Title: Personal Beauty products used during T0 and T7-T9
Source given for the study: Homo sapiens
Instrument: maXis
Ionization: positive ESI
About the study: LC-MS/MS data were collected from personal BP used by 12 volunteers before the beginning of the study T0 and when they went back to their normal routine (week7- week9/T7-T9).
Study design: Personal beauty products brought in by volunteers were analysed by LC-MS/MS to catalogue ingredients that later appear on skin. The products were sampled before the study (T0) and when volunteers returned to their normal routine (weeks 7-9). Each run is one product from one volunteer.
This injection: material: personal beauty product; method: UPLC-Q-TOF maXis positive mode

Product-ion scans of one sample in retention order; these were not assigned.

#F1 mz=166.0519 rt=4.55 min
x = [84.9625, 97.9910, 107.0484, 107.0833, 116.0201, 121.9594, 125.9856, 133.0164, 135.0443, 136.0489, 143.0321, 149.1350, 151.0102, 155.0433, 156.0452, 164.0549]
rel = [35, 100, 43, 35, 43, 43, 37, 20, 77, 41, 56, 71, 35, 54, 50, 10]

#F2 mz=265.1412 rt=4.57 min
x = [118.0871, 131.0496, 133.0990, 143.0676, 150.0420, 170.9969, 172.0748, 201.0140, 201.0365, 218.0669, 222.0837, 224.1058, 225.0831, 229.0854, 231.0303, 237.0949, 244.1008, 246.1021, 247.1667, 261.1004, 263.0410, 265.1418]
rel = [6, 8, 7, 7, 9, 6, 8, 6, 6, 5, 6, 6, 6, 7, 6, 8, 6, 9, 6, 6, 6, 100]

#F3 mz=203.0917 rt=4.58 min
x = [115.0377, 121.0981, 129.0252, 133.0416, 134.0525, 143.1059, 155.0409, 157.0502, 158.0531, 162.9872, 180.0219, 187.1490]
rel = [35, 45, 40, 35, 7, 39, 34, 100, 38, 24, 18, 21]

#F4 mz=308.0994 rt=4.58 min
x = [97.0031, 105.0360, 117.0890, 121.0194, 131.0542, 161.9913, 169.0579, 201.0241, 212.0623, 220.0855, 221.0693, 228.9200, 229.1035, 249.0769, 256.0654, 265.1418, 266.0255, 266.1487, 268.0526, 269.1604, 291.1137, 291.1985]
rel = [40, 41, 33, 33, 43, 29, 38, 30, 100, 44, 79, 49, 30, 32, 41, 36, 31, 31, 29, 43, 33, 34]

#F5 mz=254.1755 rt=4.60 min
x = [110.0684, 135.0425, 135.0626, 135.1213, 136.1159, 137.1313, 151.0127, 152.1523, 160.9934, 166.0650, 175.0054, 185.0282, 194.1557, 197.0064, 198.1773, 212.0613, 219.2104, 221.0637, 225.0711, 231.0847, 234.0954, 254.1779]
rel = [19, 36, 25, 26, 22, 19, 23, 24, 22, 26, 24, 20, 21, 18, 21, 20, 20, 45, 20, 19, 38, 100]

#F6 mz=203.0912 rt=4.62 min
x = [105.0176, 115.0378, 134.0524, 135.1295, 149.1423, 157.0250, 157.0505, 157.9931, 158.0237, 158.0503, 158.0680, 158.0855, 158.1530, 160.0563, 167.0219, 171.9131, 177.0203, 179.9845, 187.1081, 191.0829, 192.0763, 201.1125]
rel = [37, 86, 42, 34, 42, 33, 100, 9, 30, 46, 46, 35, 11, 46, 42, 17, 42, 34, 33, 41, 30, 56]

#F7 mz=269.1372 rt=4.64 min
x = [108.0152, 116.9815, 117.0932, 123.0463, 126.0370, 136.0439, 140.0779, 144.0468, 146.0556, 151.1055, 156.0400, 159.0819, 168.0397, 169.0419, 191.0637, 200.0277, 201.0364, 209.1099, 223.0178, 229.2207, 267.0477, 269.1352]
rel = [21, 24, 25, 24, 31, 32, 20, 27, 28, 27, 23, 22, 74, 19, 20, 100, 25, 27, 24, 27, 34, 91]

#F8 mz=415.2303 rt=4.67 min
x = [91.0528, 143.0678, 155.0037, 156.9503, 157.0831, 158.0877, 193.0998, 196.0114, 203.0739, 208.0877, 221.1515, 222.1814, 264.1351, 281.1420, 281.1803, 287.1113, 300.1071, 310.0962, 347.0212, 372.0012, 373.0537, 379.1905]
rel = [15, 11, 16, 11, 100, 19, 14, 11, 11, 14, 14, 12, 13, 11, 35, 11, 12, 11, 11, 11, 11, 13]

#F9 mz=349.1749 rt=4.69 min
x = [135.1040, 137.1265, 157.0847, 176.0719, 227.7901, 233.0925, 249.0327, 255.1554, 256.1599, 265.1245, 275.1519, 281.0831, 290.9608, 291.1303, 293.0058, 303.1132, 313.1990, 314.2072, 328.1999, 347.1339, 347.1802, 349.1765]
rel = [7, 6, 5, 5, 6, 8, 6, 9, 9, 5, 7, 7, 5, 7, 6, 6, 15, 9, 6, 6, 6, 100]

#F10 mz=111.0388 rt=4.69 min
x = [87.0031, 95.9953, 96.1141, 99.0135]
rel = [88, 77, 31, 100]

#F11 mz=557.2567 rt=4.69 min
x = [125.0323, 221.1690, 263.0472, 269.1340, 271.0813, 276.1454, 281.1736, 299.1129, 300.1203, 300.9849, 312.2387, 321.9346, 357.1597, 369.1384, 387.1013, 401.0833, 427.0019, 441.0625, 491.0657, 500.3785, 528.0099, 546.4174]
rel = [17, 13, 12, 16, 14, 20, 26, 100, 16, 21, 16, 19, 23, 18, 16, 13, 20, 14, 14, 15, 14, 18]

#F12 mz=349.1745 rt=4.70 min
x = [109.0693, 135.1043, 170.0879, 191.0580, 209.0435, 215.0649, 225.0842, 234.0828, 236.9262, 243.1075, 254.0774, 255.1569, 261.9616, 262.0613, 264.3189, 303.0992, 303.2065, 313.1988, 315.2034, 347.1578, 347.1986, 349.1744]
rel = [6, 5, 5, 6, 6, 5, 4, 6, 5, 5, 6, 12, 5, 5, 4, 5, 5, 26, 4, 8, 4, 100]
